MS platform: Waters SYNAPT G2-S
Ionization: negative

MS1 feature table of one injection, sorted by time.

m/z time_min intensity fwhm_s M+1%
193.034 1.99 2.8e3 6 -
284.024 1.99 2.6e3 4 -
333.115 1.99 1.6e3 5 -
188.092 1.99 1.2e3 6 -
176.037 1.99 1.2e3 3 -
442.967 1.99 9.8e2 4 -
316.148 1.99 6.1e2 4 -
272.990 1.99 4.1e2 11 -
149.027 2.00 4.2e3 4 -
302.032 2.00 3.8e3 5 -
419.187 2.00 2.0e3 7 -
244.975 2.00 2.0e3 7 -
335.131 2.00 1.9e3 9 -
403.192 2.00 1.9e3 4 -
429.099 2.00 1.8e3 6 -
165.019 2.00 1.1e3 10 -
649.140 2.00 6.1e2 7 -
359.131 2.00 3.9e2 9 -
322.093 2.00 3.6e2 8 -
215.996 2.02 4.0e3 5 -
261.086 2.02 3.5e3 5 -
343.100 2.02 2.9e3 7 -
249.096 2.02 2.4e3 8 -
300.016 2.02 1.8e3 4 -
209.029 2.02 1.7e3 7 -
121.029 2.02 1.6e3 5 -
128.035 2.02 1.2e3 8 -
215.091 2.02 1.2e3 8 -
233.102 2.02 1.2e3 10 -
379.155 2.02 6.6e2 12 -
448.091 2.02 6.5e2 24 -
263.057 2.02 6.5e2 8 -
427.117 2.02 4.2e2 9 -
313.054 2.05 4.9e3 7 -
191.019 2.05 4.4e3 11 -
417.172 2.05 3.4e3 11 22
252.086 2.05 2.4e3 6 -
379.030 2.05 2.3e3 6 -
431.151 2.05 2.0e3 5 -
356.067 2.05 1.8e3 5 -
287.021 2.05 1.7e3 10 -
231.086 2.05 1.5e3 6 -
321.081 2.05 1.4e3 4 -
219.122 2.05 1.2e3 6 -
136.040 2.05 9.8e2 5 -
213.075 2.05 7.8e2 7 -
715.221 2.05 7.7e2 9 -
348.107 2.05 7.5e2 10 -
143.071 2.05 6.9e2 7 -
177.055 2.05 6.6e2 9 -
307.138 2.05 5.3e2 7 -
187.096 2.05 3.5e2 8 -
678.159 2.07 4.0e3 3 -
148.042 2.07 4.0e3 7 -
356.095 2.07 3.9e3 3 -
307.084 2.07 2.6e3 3 -
445.073 2.07 2.1e3 5 -
325.092 2.07 1.9e3 5 -
228.086 2.07 1.7e3 5 -
289.037 2.07 1.6e3 6 -
103.003 2.07 1.3e3 7 -
161.024 2.07 1.1e3 7 -
579.128 2.07 9.6e2 7 -
129.018 2.07 9.0e2 7 -
147.030 2.07 7.8e2 13 -
179.071 2.07 3.7e2 8 -
321.114 2.07 3.6e2 12 -
429.045 2.07 3.4e2 8 -
292.084 2.08 4.5e3 5 -
256.975 2.08 3.5e3 4 -
216.087 2.08 3.4e3 6 -
133.029 2.08 3.3e3 3 -
338.089 2.08 3.0e3 4 -
770.183 2.08 2.8e3 6 -
897.127 2.08 2.8e3 4 -
387.126 2.08 2.8e3 11 -
253.070 2.08 2.2e3 6 -
271.059 2.08 1.4e3 3 -
290.069 2.08 1.4e3 7 -
209.044 2.08 1.3e3 6 -
274.127 2.08 1.3e3 9 -
295.010 2.08 1.1e3 6 -
283.127 2.08 8.1e2 3 -
218.012 2.08 5.5e2 7 -
195.065 2.10 3.1e3 4 -
289.000 2.10 2.0e3 6 -
589.148 2.10 4.9e2 10 -
201.113 2.10 4.0e2 7 -
383.094 2.12 4.4e3 7 -
113.060 2.12 4.3e3 3 -
157.050 2.12 2.9e3 3 -
191.034 2.12 2.7e3 4 -
114.092 2.12 2.6e3 3 -
332.078 2.12 1.9e3 5 -
291.016 2.12 1.7e3 4 -
429.136 2.12 1.6e3 3 -
131.071 2.12 1.4e3 4 -
565.150 2.12 1.3e3 6 -
258.133 2.12 1.3e3 8 -
188.036 2.12 1.3e3 4 -
